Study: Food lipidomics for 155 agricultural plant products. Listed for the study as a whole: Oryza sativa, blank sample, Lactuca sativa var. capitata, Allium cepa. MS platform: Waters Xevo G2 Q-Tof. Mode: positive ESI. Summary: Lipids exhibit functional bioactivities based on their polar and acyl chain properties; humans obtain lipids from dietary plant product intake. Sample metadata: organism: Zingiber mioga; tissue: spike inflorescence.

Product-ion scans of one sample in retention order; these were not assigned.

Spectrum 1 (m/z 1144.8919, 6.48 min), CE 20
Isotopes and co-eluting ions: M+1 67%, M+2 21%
strong (>30%): 664.6214 665.6280 682.6371 982.8474
medium (5-30%): 280.2631 283.2062 301.2072 326.2497 646.5746 646.6193 659.5833 666.6359 673.5673 683.6288 685.6100 686.6172 826.6782 827.6870 844.6755 964.8399 983.8400 1090.8142 1127.8561
weak (<5%): 660.5781 674.6298 686.6376 826.6401 984.8231

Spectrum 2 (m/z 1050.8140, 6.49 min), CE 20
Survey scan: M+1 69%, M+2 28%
strong (>30%): 239.2349 415.2672
medium (5-30%): 237.2189 240.2419 337.2690 339.2870 397.2614 416.2717 601.5156 602.5223 619.5292 1050.8218
weak (<5%): 141.0137 143.0343 159.0303 265.2460 323.2578 338.2786 340.2965 361.2338 398.2638 417.2746 439.2781 441.2667 441.3003 601.5557 602.5522 754.5646

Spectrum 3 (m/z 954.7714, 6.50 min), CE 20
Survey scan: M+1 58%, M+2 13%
strong (>30%): 207.1738 273.2127 273.2256 274.2320 283.2115 284.2013 301.2108 337.2728 339.2928 601.5059 601.5299 602.5117 881.3378
medium (5-30%): 109.1033 145.1008 189.1644 201.1771 208.1815 215.1873 301.2295 302.2109 302.2236 337.2386 338.2615 601.4666 602.5361 603.5195 637.5397

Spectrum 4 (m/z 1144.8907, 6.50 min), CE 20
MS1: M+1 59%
strong (>30%): 664.6246 665.6210 682.6322 683.6287
medium (5-30%): 342.2671 646.6058 646.6306 664.5606 683.6820 685.6092 844.6791 964.8162 982.8555 983.8334 1109.8596 1144.8926
weak (<5%): 262.2533 283.2128 300.2361 301.2256 327.2494 684.6365 685.6636 686.6143 808.6595 1062.7645 1108.7919 1126.9034

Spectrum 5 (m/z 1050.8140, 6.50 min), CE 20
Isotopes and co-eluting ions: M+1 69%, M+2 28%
strong (>30%): 239.2378 415.2671
medium (5-30%): 237.2274 337.2750 339.2887 397.2520 416.2728 601.5161 619.5003 1050.8177
weak (<5%): 221.1680 240.2312 240.2455 263.2407 323.2574 338.2511 338.2772 339.2549 340.2897 397.2697 398.2645 415.2233 441.2849 463.2586 602.5002 620.5304 751.5432 1048.7242

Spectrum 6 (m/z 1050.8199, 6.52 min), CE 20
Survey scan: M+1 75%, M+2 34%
strong (>30%): 239.2355 415.2663
medium (5-30%): 162.1407 237.2167 239.2484 313.2790 337.2766 339.2890 397.2587 416.2716 601.5120 1050.8083
weak (<5%): 109.1041 143.0312 187.1197 237.2294 257.2462 332.2911 340.2990 341.2986 385.2220 415.2281 441.2646 442.2895 602.5325 619.5256 620.5218 694.5898

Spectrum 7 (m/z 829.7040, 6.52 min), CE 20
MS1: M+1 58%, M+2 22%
strong (>30%): 301.1427 565.4209 829.7045
medium (5-30%): 151.0759 262.2526 281.1198 285.1154 287.1289 299.1284 302.1436 307.1161 413.3785 545.3967 550.4031 551.4067 563.4024 563.4272 565.4488 566.4188 605.4722 606.4727 646.5983 679.6375
weak (<5%): 264.2639 285.0965 301.1232 549.3824 564.4209

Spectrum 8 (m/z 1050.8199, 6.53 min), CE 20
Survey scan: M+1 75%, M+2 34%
strong (>30%): 239.2365 415.2682 415.2832
medium (5-30%): 237.2259 240.2412 261.2136 313.2751 335.2605 337.2680 339.2862 340.2978 397.2554 416.2675 441.2773 442.7380 601.5076 601.5406 602.5306
weak (<5%): 139.1475 151.1403 178.2103 323.2533 338.2852 341.2997 417.2554 546.4901 575.4982 751.5370

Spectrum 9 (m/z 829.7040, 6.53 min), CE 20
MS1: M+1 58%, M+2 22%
strong (>30%): 829.7032
medium (5-30%): 111.1166 151.0747 281.1210 283.1254 285.1154 286.1140 287.1252 288.1194 299.1171 299.1360 301.1348 301.1505 339.1618 341.1615 415.3440 533.3995 545.3870 549.4017 551.4181 552.4088 563.4012 564.4144 565.4230 565.4448 566.4139 605.4608 606.4460

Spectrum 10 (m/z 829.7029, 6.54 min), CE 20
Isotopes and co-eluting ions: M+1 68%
strong (>30%): 565.4298 829.7026
medium (5-30%): 151.0751 163.1377 191.1111 231.1683 281.1099 281.1205 283.1292 285.1084 286.1196 287.1353 299.1266 301.1427 415.3407 549.4193 550.3898 551.4117 563.4109 564.3798 565.4084 566.4153 566.4502 605.4451 647.6313 801.6995 810.6614 814.5889

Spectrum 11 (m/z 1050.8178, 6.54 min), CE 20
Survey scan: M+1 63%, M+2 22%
strong (>30%): 239.2371 415.2662 416.2697
medium (5-30%): 123.1197 237.2148 237.2259 267.2716 335.2617 337.2744 339.2955 341.2951 397.2597 417.2812 577.5198 601.5137 1050.8234
weak (<5%): 240.2438 266.2558 392.3085 398.2708 439.2579 441.2786 443.3140 601.4853 601.5342 617.5179 619.5595 711.6048

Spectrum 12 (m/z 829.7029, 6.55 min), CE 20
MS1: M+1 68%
strong (>30%): 829.7039
medium (5-30%): 151.0787 269.1180 283.1412 285.0996 285.1195 286.1134 287.1299 299.1357 301.1413 341.1766 533.4199 545.4075 563.3886 563.4096 564.4078 565.4108 565.4397 566.4167 587.4371 605.4322 801.6696 803.7256
weak (<5%): 262.2530 264.2700 267.1325 281.1114 300.1152

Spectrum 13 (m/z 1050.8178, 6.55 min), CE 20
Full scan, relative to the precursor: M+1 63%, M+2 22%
strong (>30%): 239.2388 415.2678
medium (5-30%): 239.2276 335.2302 335.2572 337.2689 338.2776 341.2958 342.3074 397.2492 415.2518 416.2602 416.2763 601.5221 602.5197 619.5308
weak (<5%): 109.1007 225.2133 237.1987 240.2446 257.2525 262.2172 339.2953 413.2583 601.5497 603.5372 619.5501 750.5067

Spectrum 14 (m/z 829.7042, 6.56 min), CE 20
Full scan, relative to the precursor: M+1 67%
strong (>30%): 262.2536 263.2514 283.1273 285.1162 286.1041 299.1249 301.1523 564.3949 565.4211 566.4270 602.7249 609.3307
medium (5-30%): 173.1383 281.1133 300.1266 301.1340 302.1469 399.3421 415.3685 509.3925 550.4031 552.4229 563.3946 564.4228 565.2968 605.4454 649.6049 801.7062

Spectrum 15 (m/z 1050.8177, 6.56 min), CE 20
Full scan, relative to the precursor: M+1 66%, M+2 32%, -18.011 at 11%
strong (>30%): 415.2673
medium (5-30%): 141.0217 237.2251 239.2380 239.2462 240.2401 261.2199 335.2536 341.2821 341.3052 397.2548 398.2704 400.2693 416.2344 416.2642 416.2840 443.2988 601.5240 619.5321 1050.8303
weak (<5%): 240.2269 335.2707 339.2907 341.2519 414.2576 602.5093 603.5236 620.5362

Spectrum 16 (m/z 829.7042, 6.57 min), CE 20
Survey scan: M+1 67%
strong (>30%): 829.7048
medium (5-30%): 151.0772 191.1079 205.1232 261.2636 262.2487 263.2475 263.2627 269.1068 283.1354 285.1115 287.1159 301.1374 301.1524 415.3615 545.3877 550.3993 563.4108 564.4316 565.4301 565.4518 566.4316 605.4431 629.6055 630.6116 649.6249 801.6717 810.6617

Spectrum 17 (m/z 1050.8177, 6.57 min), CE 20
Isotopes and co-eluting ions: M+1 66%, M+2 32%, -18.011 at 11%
strong (>30%): 341.3036 397.2516 415.2671
medium (5-30%): 127.9800 237.2215 239.2259 239.2411 245.2369 261.2242 335.2639 336.2651 342.3047 342.3220 404.7463 416.2591 416.2824 601.5371 602.5173 603.5101 745.4459 1050.8175
weak (<5%): 141.0209 151.1167 240.2463 443.3020 601.5005 603.5432 620.5200

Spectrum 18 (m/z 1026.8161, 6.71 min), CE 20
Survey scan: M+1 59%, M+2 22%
strong (>30%): 415.2666
medium (5-30%): 239.2378 313.2721 339.2885 397.2614 416.2621 416.2818 577.5204 578.5245 1026.8177
weak (<5%): 141.0175 159.0269 159.0353 237.2203 239.2098 240.2407 314.2768 323.2654 339.2725 340.2885 398.2612 415.2117 415.7046 416.3035 417.2579 417.2784 423.2828 595.5344

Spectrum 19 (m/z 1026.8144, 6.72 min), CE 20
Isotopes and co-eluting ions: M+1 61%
strong (>30%): 239.2385 415.2662 577.5167
medium (5-30%): 240.2382 313.2718 339.2869 397.2534 416.2651 416.2815 578.5187 1026.8059
weak (<5%): 109.1027 179.1797 225.1461 238.2282 243.0141 244.9060 314.2788 340.2802 354.2605 398.2661 415.3139 417.2786 571.4278 579.5387 595.5311 596.5405 936.6413

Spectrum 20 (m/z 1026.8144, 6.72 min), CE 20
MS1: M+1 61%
strong (>30%): 239.2356 415.2697 416.2582
medium (5-30%): 237.2264 240.2471 313.2784 314.2668 323.2551 339.2837 339.3026 397.2589 577.4993 577.5195 578.5172
weak (<5%): 109.1039 143.0328 159.0294 237.2127 240.2377 265.2512 313.2584 340.2912 397.2431 398.2555 414.2975 415.2204 415.3145 417.2711

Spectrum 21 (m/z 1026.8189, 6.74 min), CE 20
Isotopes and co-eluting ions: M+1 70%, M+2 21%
strong (>30%): 239.2355 415.2686
medium (5-30%): 237.2232 240.2415 257.2378 313.2701 313.2858 339.2902 397.2661 416.2711 577.5209 578.5188
weak (<5%): 123.1192 238.2244 314.2605 369.2764 397.2827 398.2578 415.2157 415.4662 416.2904 417.2734 573.5148 577.5555 578.4753 727.5173 1006.6767 1026.8330

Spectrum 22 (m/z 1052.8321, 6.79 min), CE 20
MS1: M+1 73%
strong (>30%): 415.2686
medium (5-30%): 221.2187 237.2171 239.2375 337.2694 337.2864 339.2821 341.3018 397.2499 397.2699 416.2709 603.5118 603.5358 604.5230 604.5441 1035.0500 1052.8303
weak (<5%): 132.1662 141.0212 143.0322 219.2132 240.2372 313.2703 323.2537 339.2952 340.2905 342.3120 606.6703

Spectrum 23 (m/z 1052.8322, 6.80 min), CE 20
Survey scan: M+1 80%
strong (>30%): 239.2362 415.2688
medium (5-30%): 240.2475 337.2668 341.3046 397.2697 398.2571 416.2631 416.2836 603.5308 604.5359 1052.8407
weak (<5%): 143.0350 237.2215 237.2404 239.2070 240.2314 261.2259 288.7363 313.2685 338.2818 339.2858 359.3060 369.2951 417.2657 577.5108 605.5245 1035.1791

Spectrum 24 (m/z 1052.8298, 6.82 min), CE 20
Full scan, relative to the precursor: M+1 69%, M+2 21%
strong (>30%): 239.2385 415.2675
medium (5-30%): 221.2275 237.2224 245.2294 337.2557 337.2728 339.2922 341.3023 359.3143 397.2560 397.2740 416.2680 443.3109 603.5294 1052.8358
weak (<5%): 240.2370 267.2584 323.2600 338.2749 342.3178 398.2600 443.2876 444.2682 603.4825 604.5398 604.5713 681.5079

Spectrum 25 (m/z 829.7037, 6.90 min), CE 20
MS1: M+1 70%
strong (>30%): 283.1306 565.4272 829.7055
medium (5-30%): 151.0759 191.1087 281.1260 283.1420 285.1068 285.1207 286.1174 287.1320 299.1265 300.1302 301.1350 301.1544 302.1234 415.3658 440.3236 545.3771 547.3946 550.3298 550.3982 551.3909 552.4200 563.4048 564.3922 564.4257 566.4188

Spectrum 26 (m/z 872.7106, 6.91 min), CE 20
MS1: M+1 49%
strong (>30%): 692.6607 694.6514 710.6592 711.6645
medium (5-30%): 184.0685 184.0777 245.2211 262.2502 262.2643 263.2597 280.1970 280.2616 280.2797 281.2592 298.2633 299.2571 412.4102 593.2650 662.8718 674.6227 674.6591 675.6219 693.6497 697.8867 701.4340 712.6411 712.6804 872.7135

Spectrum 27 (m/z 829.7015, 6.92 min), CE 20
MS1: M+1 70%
strong (>30%): 267.1087 281.1167 285.0954 285.1147 299.1369 301.1386 301.1548 455.9963 563.4034 565.4211 566.4232 605.4572 606.4525
medium (5-30%): 187.1335 284.1281 295.1305 311.1298 312.1353 397.3894 415.3495 538.4072 545.3953 547.4125 550.3886 551.4078 552.4068 565.4516 732.3470

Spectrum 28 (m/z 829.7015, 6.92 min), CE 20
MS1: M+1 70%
strong (>30%): 565.4198 829.7103
medium (5-30%): 151.0743 162.9193 170.8948 266.0839 281.1141 285.0998 285.1172 286.1195 287.1210 287.1342 297.1119 299.1263 301.1357 301.1508 339.1610 545.3617 549.3795 550.4020 551.4148 563.3780 563.4039 563.4194 564.4113 566.4290 605.4288
weak (<5%): 269.1074

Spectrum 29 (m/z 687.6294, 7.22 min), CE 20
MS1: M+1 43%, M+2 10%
strong (>30%): 237.1407 575.5077 687.6206
medium (5-30%): 135.1197 141.0539 153.0574 179.0703 191.1311 194.0850 209.1178 223.1311 233.1558 265.1835 320.2138 349.2710 363.2973 364.2835 391.3216 557.4684 573.4799 575.4823 585.5331 586.5377 613.5610 669.6126 669.6532 670.6263 671.6191

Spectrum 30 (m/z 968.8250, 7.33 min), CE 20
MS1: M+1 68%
strong (>30%): 335.2580 673.5714 674.5812 933.7964 934.7386 934.7868 934.8231
medium (5-30%): 107.0897 113.1199 121.1084 135.1149 149.1283 173.1258 217.1406 261.1042 261.2247 321.3087 336.2668 395.3449 582.5121 599.5348 600.5485 674.5541 675.6050 933.7488 935.8165 936.8117 951.8060
